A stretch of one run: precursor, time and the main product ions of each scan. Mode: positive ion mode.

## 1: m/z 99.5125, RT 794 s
m/z (Th),Abundance
88.0039,12
89.0011,9
89.9516,8
90.0403,11
97.0105,100

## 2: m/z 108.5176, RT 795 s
m/z (Th),Abundance
74.9393,22
76.9308,16
85.9422,19
88.0039,69
97.0078,26
98.0130,100
98.9514,14
105.9950,59
106.0134,75

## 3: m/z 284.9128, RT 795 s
m/z (Th),Abundance
117.9845,9
118.9635,15
126.9522,7
133.9731,12
146.9586,7
153.9360,7
210.8850,10
212.8760,11
217.8932,10
220.8740,5
223.8822,5
228.8966,16
230.8644,23
231.8808,5
231.9045,4
232.8604,6
232.9123,4
233.8469,5
233.8986,15
234.9027,5
238.8785,30
242.2785,14
242.9269,9
243.8774,5
251.9112,14
253.8992,11
256.8948,12
261.8979,100
262.8921,24
263.8679,6
263.8926,13
269.9215,8
279.9063,32
281.9047,18
283.1429,7
283.2860,9

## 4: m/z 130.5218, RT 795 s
m/z (Th),Abundance
88.0053,19
97.0088,24
100.0119,12
109.0187,25
109.0965,7
111.0216,78
112.9697,24
113.9108,10
114.0229,18
116.0451,8
118.0231,13
118.9644,14
119.0145,100
120.0179,15
120.9612,17
121.9672,43

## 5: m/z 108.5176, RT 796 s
m/z (Th),Abundance
78.9977,15
80.9387,10
83.9970,12
88.0029,27
89.9114,15
93.0546,6
96.9844,16
97.0110,34
97.9479,10
98.0130,100
98.9418,10
99.9447,12
100.0134,12
105.9669,5
107.0109,12

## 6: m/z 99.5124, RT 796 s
m/z (Th),Abundance
78.9960,5
88.0040,76
89.0047,10
89.9505,7
96.0121,5
97.0103,100
98.0058,8

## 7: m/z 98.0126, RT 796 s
m/z (Th),Abundance
74.9411,50
88.0046,46
96.0091,100
98.0149,78

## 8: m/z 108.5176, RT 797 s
m/z (Th),Abundance
77.9969,12
85.0068,7
87.0049,31
88.0047,19
89.0069,11
95.0107,10
96.0139,9
97.0092,39
98.0134,100
98.9492,7
99.0152,9
100.0109,17
105.0153,11
106.0120,23

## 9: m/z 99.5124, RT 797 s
m/z (Th),Abundance
78.9992,6
88.0049,55
89.0019,19
96.0100,12
97.0099,100
98.0062,20

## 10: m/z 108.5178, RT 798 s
m/z (Th),Abundance
81.0324,7
86.0064,9
87.0024,60
89.9514,7
90.9480,8
91.0231,7
94.0153,7
96.0073,31
97.0108,14
98.0141,100
98.1206,9
99.0124,14
99.9486,6
100.0134,18
104.9602,8
105.0153,14
106.0159,13
107.0122,20

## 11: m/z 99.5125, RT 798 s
m/z (Th),Abundance
87.0033,9
88.0031,10
89.0060,6
96.0084,11
97.0092,100
98.0041,8

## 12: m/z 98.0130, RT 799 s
m/z (Th),Abundance
77.9986,17
86.0054,42
87.0053,16
88.0052,28
96.0085,100
98.0137,42

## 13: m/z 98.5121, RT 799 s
m/z (Th),Abundance
86.0086,6
87.0038,100
88.0040,17
90.9481,8
95.0099,5
96.0092,86
97.0097,64

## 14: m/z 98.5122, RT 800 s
m/z (Th),Abundance
76.9311,5
87.0043,100
88.0064,9
88.9569,4
96.0091,97
97.0099,19

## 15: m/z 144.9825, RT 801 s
m/z (Th),Abundance
84.9593,16
98.9867,5
100.9677,16
100.9932,8
108.9546,6
115.9634,6
116.9516,4
116.9706,22
117.9222,7
117.9808,40
118.9731,9
119.9623,7
119.9805,7
121.9654,100
122.9662,10
123.9229,5
123.9642,10
126.9783,12
127.9790,11
128.9624,8
131.9610,26
132.9684,5
133.9627,7
135.9694,26
136.9433,9
140.9331,5
144.9837,73

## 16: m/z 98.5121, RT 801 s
m/z (Th),Abundance
78.0004,5
86.0036,9
87.0048,75
88.0073,7
89.0029,5
90.9492,6
96.0090,100
97.0086,41

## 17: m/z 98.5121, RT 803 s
m/z (Th),Abundance
76.9346,5
86.0088,15
87.0036,100
88.0043,13
88.0221,15
88.9999,8
94.9428,6
96.0090,71
97.0102,32

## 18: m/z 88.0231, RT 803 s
m/z (Th),Abundance
77.8892,100
86.5048,71

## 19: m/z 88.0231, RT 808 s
m/z (Th),Abundance
84.0147,100
86.5054,97

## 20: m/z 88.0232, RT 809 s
m/z (Th),Abundance
84.5155,100

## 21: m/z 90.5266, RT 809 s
m/z (Th),Abundance
77.0118,9
87.0044,100
88.0048,9
88.0236,55

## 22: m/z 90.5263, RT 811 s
m/z (Th),Abundance
79.0183,27
87.0048,100
88.0034,6
88.0242,39

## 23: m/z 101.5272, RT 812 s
m/z (Th),Abundance
79.0182,92
88.0229,100
97.0024,7
97.0284,66
98.0074,10

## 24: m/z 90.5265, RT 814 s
m/z (Th),Abundance
77.9934,15
78.9974,16
87.0040,100
87.9857,17
88.0061,16
88.0231,81

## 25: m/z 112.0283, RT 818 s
m/z (Th),Abundance
77.0112,3
80.0865,3
81.0097,4
83.9946,2
84.0146,5
88.0037,5
88.0247,15
90.0144,7
90.9472,6
92.9254,3
93.0197,19
96.0127,3
97.0089,24
97.0295,10
98.0076,10
99.0194,26
100.0150,7
100.0322,5
105.9972,3
106.0154,17
109.0226,6
112.0284,100

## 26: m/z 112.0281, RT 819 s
m/z (Th),Abundance
79.0207,4
82.9804,5
88.0042,10
88.0242,14
89.0007,4
91.0285,7
93.0196,30
97.0110,14
97.0279,18
98.0092,3
99.0212,21
100.0141,5
100.0291,2
100.0488,3
103.0262,3
106.0150,14
107.0150,4
108.0231,5
109.0157,5
109.0363,5
112.0280,100

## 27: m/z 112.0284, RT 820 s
m/z (Th),Abundance
75.0100,3
78.9965,2
82.9805,5
84.0154,11
88.0037,4
88.0233,10
89.0026,9
93.0202,19
96.0096,2
97.0105,20
97.0270,4
98.0065,12
99.0185,11
100.0347,4
102.0274,4
103.8911,2
105.9896,2
106.0157,8
107.0113,3
109.0180,6
112.0287,100

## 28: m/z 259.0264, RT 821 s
m/z (Th),Abundance
85.0984,11
111.9829,8
118.9967,10
120.9577,12
131.0050,43
149.0132,53
157.8700,7
166.2181,5
166.9351,10
166.9718,6
167.0266,19
167.9940,14
168.9780,8
178.9308,7
184.9876,100
190.9334,6
193.0385,14
202.9981,18
204.0120,7
204.9195,5
204.9882,9
215.8731,8
218.9398,11
221.9770,9
223.0470,52
226.8954,9
238.9455,8
241.0669,19
259.0270,41

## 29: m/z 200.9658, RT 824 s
m/z (Th),Abundance
77.0099,8
114.9705,11
124.9676,13
125.9607,4
128.9495,25
133.0334,6
135.9388,12
141.9597,5
143.9687,4
145.0295,7
145.9639,7
146.9644,10
153.0978,4
153.9556,27
155.9790,6
158.9622,74
159.9359,6
159.9712,19
160.9542,6
176.0391,6
176.9464,6
176.9731,100
177.9819,4
178.9684,14
185.9814,4
195.0520,6

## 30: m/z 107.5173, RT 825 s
m/z (Th),Abundance
82.9761,18
84.0137,31
86.0192,28
93.0202,100
95.0115,12
95.0546,25
98.0117,20
102.0292,14
105.0317,29

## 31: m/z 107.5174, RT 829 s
m/z (Th),Abundance
84.0177,24
86.0096,32
87.0107,19
93.0197,100
95.0129,36

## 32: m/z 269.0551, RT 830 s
m/z (Th),Abundance
84.0870,19
109.0972,9
124.8982,15
128.9489,8
131.0002,25
131.9503,10
144.9601,9
149.0151,37
177.0072,100
186.9592,10
195.0176,81
196.0246,7
198.1008,6
203.8747,6
204.0051,14
204.9982,14
217.9871,7
221.9475,14
223.0515,10
227.0112,10
230.8857,5
231.0376,9
239.0412,7
239.9810,15
243.9859,19
250.9265,14
252.9031,14
256.9462,7
261.9807,6

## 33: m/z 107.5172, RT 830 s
m/z (Th),Abundance
84.0149,43
86.0064,20
86.0899,28
87.0028,50
93.0200,100
98.0066,22

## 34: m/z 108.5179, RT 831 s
m/z (Th),Abundance
77.9987,11
82.9959,5
85.9422,6
86.0057,6
87.0039,100
90.9479,6
95.0113,13
96.0099,94
98.0140,7
99.0206,7
99.9512,4
105.0166,7
106.0058,5

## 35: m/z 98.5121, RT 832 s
m/z (Th),Abundance
86.0111,5
87.0037,73
88.0247,5
96.0090,100

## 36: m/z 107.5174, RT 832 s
m/z (Th),Abundance
84.0149,51
86.0087,40
93.0244,100
95.0123,39
102.0229,51
104.0175,45
105.0307,51

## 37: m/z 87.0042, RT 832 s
m/z (Th),Abundance
86.0050,100

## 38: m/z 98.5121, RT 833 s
m/z (Th),Abundance
80.9418,5
86.0095,16
86.9820,10
87.0038,100
90.8641,4
90.9339,9
95.0101,10
96.0094,92

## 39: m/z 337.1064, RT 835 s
m/z (Th),Abundance
144.9580,5
151.0097,9
166.8994,4
182.9711,4
183.9499,6
194.8715,6
207.0031,9
219.8770,5
227.9566,6
230.8397,8
237.9351,6
238.0263,6
244.9507,5
244.9937,6
250.8984,6
251.9446,8
254.9251,7
261.0660,7
262.9992,13
268.9478,16
269.0755,7
277.8915,5
282.8665,5
283.9438,8
285.1230,5
288.9517,5
297.0042,5
304.9283,9
311.8132,8
312.0556,5
320.0918,5
320.8642,5
321.3796,9
333.9413,7
335.0471,6
337.1047,100

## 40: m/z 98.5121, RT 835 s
m/z (Th),Abundance
77.9983,9
86.0052,7
87.0043,100
96.0093,62
97.0099,5

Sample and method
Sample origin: Mus musculus
Mass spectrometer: maXis
Study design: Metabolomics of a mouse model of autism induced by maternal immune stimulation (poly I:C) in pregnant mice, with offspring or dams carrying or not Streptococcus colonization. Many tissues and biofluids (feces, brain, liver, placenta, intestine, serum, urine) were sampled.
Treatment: poly I:C, no Streptococcus
Material: liver
Project: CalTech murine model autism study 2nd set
